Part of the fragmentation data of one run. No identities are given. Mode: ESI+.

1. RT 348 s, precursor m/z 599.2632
599.2609/8
554.3748/1
525.2853/2
481.2649/1
437.2294/1
431.0726/1
330.1335/2
329.1346/5
314.1277/2
313.1243/9
312.1290/17
311.1262/100
259.2095/4
233.1902/1
199.9827/3
181.9669/1
147.0790/1
144.9332/1
142.9382/14
133.0853/4
89.0597/5

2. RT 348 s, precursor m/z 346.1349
342.1352/3
341.1327/13
323.1204/7
305.1086/5
261.1722/6
259.1555/3
243.1619/5
225.1538/3
210.8900/3
208.9630/5
195.9629/3
190.9513/17
174.9415/5
172.9428/54
158.9295/3
156.9258/3
154.9319/71
138.9171/8
136.9209/100

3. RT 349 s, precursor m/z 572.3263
522.8098/7
522.3117/15
465.1918/5
464.1842/10
446.1853/5
439.2070/8
438.2070/51
437.2403/4
422.1438/4
421.1954/4
420.1955/7
402.1837/5
394.2133/6
350.1893/3
329.1357/5
316.1107/8
311.1261/100
293.1530/10
292.1510/31
291.1421/7
290.1364/14
289.1438/89
276.1199/5
266.1061/4
250.1018/28
142.9382/19
133.0847/8
120.9562/59

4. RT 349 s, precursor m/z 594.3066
544.8232/2
544.3186/3
461.0777/2
443.0654/2
425.0572/1
330.1410/1
329.1347/5
329.0989/1
313.1219/5
312.1291/14
311.1264/100
292.8928/2
289.1439/1
274.8789/1
256.8716/2
181.9676/2
142.9380/16
133.0841/2
89.0596/2

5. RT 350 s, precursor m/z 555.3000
467.2037/3
466.2030/14
448.1938/3
441.2257/14
440.2226/100
430.1868/2
422.2123/13
404.2018/4
398.1767/5
381.1699/2
380.1676/19
363.1612/2
362.1537/9
344.1433/2
336.1727/2
320.1434/2
318.1629/3
302.1349/2
294.1673/3
294.1288/2
293.1531/4
292.1490/32
289.1443/2
276.1183/14
276.0855/2
251.1028/3
250.1021/31
238.1013/3

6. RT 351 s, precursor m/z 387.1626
361.1397/2
360.1422/2
359.1388/7
345.0029/2
342.1354/3
341.1316/25
326.8625/2
323.1191/18
316.9753/7
308.8653/2
306.1173/2
305.1085/16
290.8437/3
289.9596/2
272.8364/2
261.1746/3
243.1634/3
228.8996/2
208.9689/3
195.9566/2
192.8790/3
190.9517/22
174.9381/2
172.9427/41
156.9272/3
154.9314/70
138.9162/4
136.9209/100

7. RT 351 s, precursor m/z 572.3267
523.8141/3
523.3082/4
522.8116/10
522.3098/29
464.1922/8
439.2109/5
438.2079/38
436.1904/4
422.1329/4
402.1959/3
376.1754/3
341.1249/3
329.1364/6
311.1273/100
309.1432/5
308.1430/14
307.1505/4
306.1257/8
294.1263/4
292.1510/19
291.1404/4
290.1441/13
289.1442/68
280.1607/3
250.1030/11
177.1104/3
142.9375/26
120.9558/32

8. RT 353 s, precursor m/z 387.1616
359.1385/9
344.8802/3
343.1241/2
342.1307/4
341.1305/32
325.1206/3
323.1193/16
316.9774/2
308.8589/4
307.1072/2
306.1101/4
305.1077/23
279.1818/3
272.8361/7
261.1725/3
243.1679/3
228.9021/3
225.1519/6
192.8795/6
190.9531/17
174.9396/4
173.9425/2
172.9422/45
156.9296/7
154.9319/59
138.9173/4
136.9211/100
120.9270/3

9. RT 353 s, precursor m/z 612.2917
575.3442/7
567.3368/10
566.8426/24
566.3347/100
525.2877/5
481.2612/8
437.2355/8
359.1398/23
342.1413/8
341.1289/42
327.1028/7
323.1191/31
305.1082/24
232.1299/6
213.9651/15
195.9577/17
190.9506/10
177.9467/15
172.9400/16
154.9320/27
147.0774/6
144.0769/7
136.9216/29
133.0867/17
124.0516/5

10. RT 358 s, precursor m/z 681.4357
679.3720/2
633.3828/6
632.8766/11
632.3770/14
569.3215/2
525.2940/2
434.2889/1
433.2893/7
417.2868/4
416.2850/23
415.2817/100
414.2713/3
413.2648/13
366.2461/2
365.2392/8
359.2858/1
312.1306/2
311.1264/4
293.2191/7
276.1939/2
254.2102/2
252.0423/2
232.0321/2
173.1287/1
166.0886/3
133.0885/2
89.0599/3

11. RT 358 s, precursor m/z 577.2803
575.3442/2
574.8262/3
574.3269/3
563.2288/2
562.2167/8
561.2173/27
491.2105/2
470.1618/1
448.1922/6
444.1916/1
406.1465/1
352.1514/1
329.1362/7
318.1249/1
313.1227/5
312.1300/14
311.1254/100
309.1516/1
276.0836/2
142.9373/20
133.0872/3

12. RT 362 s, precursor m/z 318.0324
250.0223/25
246.0093/38
245.0163/10
244.0126/77
237.0754/14
237.0138/14
236.0674/25
235.0598/12
234.0106/19
232.0134/40
230.0156/11
226.0020/12
224.0067/68
222.0517/28
217.0692/21
216.0620/17
212.0070/17
209.0446/10
203.0473/21
202.0408/37
201.0338/18
190.0250/13
189.0373/11
188.0267/25
185.0462/14
169.0832/17
168.0801/100
167.0724/28

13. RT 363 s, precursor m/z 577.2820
561.2145/2
537.1751/11
536.1713/21
461.1938/3
460.1927/3
459.1884/2
445.1223/3
444.1209/12
408.1265/4
329.1396/4
313.1254/6
312.1271/16
311.1263/100
177.1122/2
160.9467/2
144.9352/2
142.9376/28

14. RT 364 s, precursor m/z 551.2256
551.2259/100
531.3410/1
479.1253/1
472.2661/1
471.2715/3
439.0987/3
431.2821/4
301.0302/2
249.1837/3
212.9785/3
205.1544/2
195.0618/1
184.9505/1
177.1127/1
165.0918/2
133.0840/4
121.0647/1

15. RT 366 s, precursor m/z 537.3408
537.3392/100
449.1959/2
448.1916/25
446.1772/1
430.1821/3
423.2177/6
422.2125/43
420.1974/2
406.1457/2
404.2034/2
381.1700/2
380.1661/17
379.1538/1
370.1245/2
362.1543/5
344.1419/1
318.1692/4
318.1283/4
302.0966/3
293.1545/1
292.1496/16
290.1329/1
289.1417/1
277.1242/2
276.1187/9
276.0811/3
251.1111/1
250.1025/12

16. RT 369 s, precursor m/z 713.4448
713.4446/100
133.0858/1

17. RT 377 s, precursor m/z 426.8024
399.2159/10
373.2387/4
347.1897/5
346.1888/24
329.1835/12
328.1792/100
320.2107/17
314.1601/4
311.1727/13
310.1686/61
303.2039/15
302.2002/77
288.1836/4
285.1933/18
284.1890/83
277.1681/4
272.2219/13
267.1833/10
266.1776/49
261.1727/6
259.1577/19
254.2094/4
241.1481/16
225.1526/4
223.1381/15
183.1733/6
95.0854/5
90.0549/40

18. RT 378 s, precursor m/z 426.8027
399.2165/10
373.2329/4
355.2183/3
347.1904/5
346.1904/30
329.1825/17
328.1794/100
320.2109/14
311.1704/12
310.1680/58
306.1921/4
303.2035/16
302.1992/71
285.1924/16
284.1886/85
272.2203/11
267.1812/7
266.1784/55
261.1741/8
259.1579/16
254.2098/4
243.1622/5
241.1469/11
223.1358/13
196.2036/4
183.1734/5
109.1015/4
90.0549/49

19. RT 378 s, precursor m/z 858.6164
759.4774/2
758.4747/5
757.4714/2
587.3992/2
318.1913/2
317.1887/17
316.1854/100

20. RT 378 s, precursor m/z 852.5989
759.4766/6
758.4746/30
757.4708/77
754.5239/2
753.5172/6
752.5147/11
735.4895/2
599.3917/4
583.3901/6
582.3871/28
581.3833/85
537.3939/5
511.4161/2
493.4012/2
417.2234/2
399.2161/7
346.1891/5
329.1838/3
328.1799/19
316.1854/100
312.1299/4
311.1257/25
310.1692/9
277.2162/2
272.2216/2
254.2115/3
177.1119/3
133.0850/3

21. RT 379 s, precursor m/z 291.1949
285.1898/16
284.1892/100
283.1460/9
282.1721/18
277.1685/9
267.1808/7
266.1764/94
261.1743/8
260.1610/8
259.1596/32
257.1422/14
254.2113/15
243.1652/14
241.1476/32
239.1308/10
235.0607/9
223.1364/15
217.0453/7
164.0228/11
146.0132/11
142.9899/12
128.0017/15
112.0356/22
109.9931/9
109.1027/7
97.9953/9
95.0838/8
90.0541/16

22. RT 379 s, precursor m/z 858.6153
759.4784/2
758.4743/6
757.4714/2
587.3992/2
318.1922/2
317.1890/17
316.1856/100

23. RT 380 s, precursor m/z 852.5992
779.4572/3
759.4796/7
758.4749/35
757.4701/89
753.5206/5
752.5164/12
735.4891/3
599.3935/4
583.3885/5
582.3871/25
581.3835/69
537.3934/4
511.4160/2
399.2163/6
346.1892/6
329.1824/3
328.1791/15
316.1854/100
313.1226/2
312.1292/5
311.1256/34
310.1688/5
302.2007/2
294.2043/2
277.2155/3
254.2092/2
177.1114/2
133.0853/3

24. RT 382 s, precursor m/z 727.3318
727.3309/100
627.3937/1
626.4067/1
625.3931/1
607.3735/1
603.3663/1
455.3101/1
454.2921/1
316.1836/1
314.2754/1
313.2722/1
277.2198/1
233.1886/1
177.1113/1
133.0849/1

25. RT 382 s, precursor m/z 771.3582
771.3568/100
691.4589/1
671.4235/3
670.4252/2
669.4220/2
277.2168/1
233.1874/1
177.1105/1
133.0851/1
89.0594/1

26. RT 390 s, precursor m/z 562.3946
560.3215/27
545.3624/30
522.3099/68
447.2621/21
395.1339/21
264.2083/21
263.1992/71
253.1378/21
220.1813/22
219.1725/100
177.1134/24
165.0901/34
147.0798/37
133.0865/39
121.0620/31
89.0597/43

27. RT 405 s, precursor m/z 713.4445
713.4447/100
713.3011/1

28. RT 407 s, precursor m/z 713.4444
713.4438/100
133.0854/1

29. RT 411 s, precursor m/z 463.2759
463.2772/100
461.2789/10
460.2688/9
452.2678/7
451.2717/27
434.2639/8
433.2617/34
421.2664/12
416.2554/8
415.2528/39
398.2471/7
398.2139/5
397.2406/11
391.1960/5
287.1424/6
247.2040/8
133.0858/7
121.0653/9

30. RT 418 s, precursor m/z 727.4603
727.4607/100

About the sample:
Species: Homo sapiens
Acquired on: maXis
Preparation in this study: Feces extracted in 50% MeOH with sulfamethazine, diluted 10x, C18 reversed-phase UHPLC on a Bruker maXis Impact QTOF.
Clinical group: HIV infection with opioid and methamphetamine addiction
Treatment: with buffer
Extract: 50% methanol
Method: C18 RP-UHPLC, Bruker maXis Impact
Material: feces
Dataset: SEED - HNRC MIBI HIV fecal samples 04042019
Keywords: CMI, SEED, HIV, fecal, Human
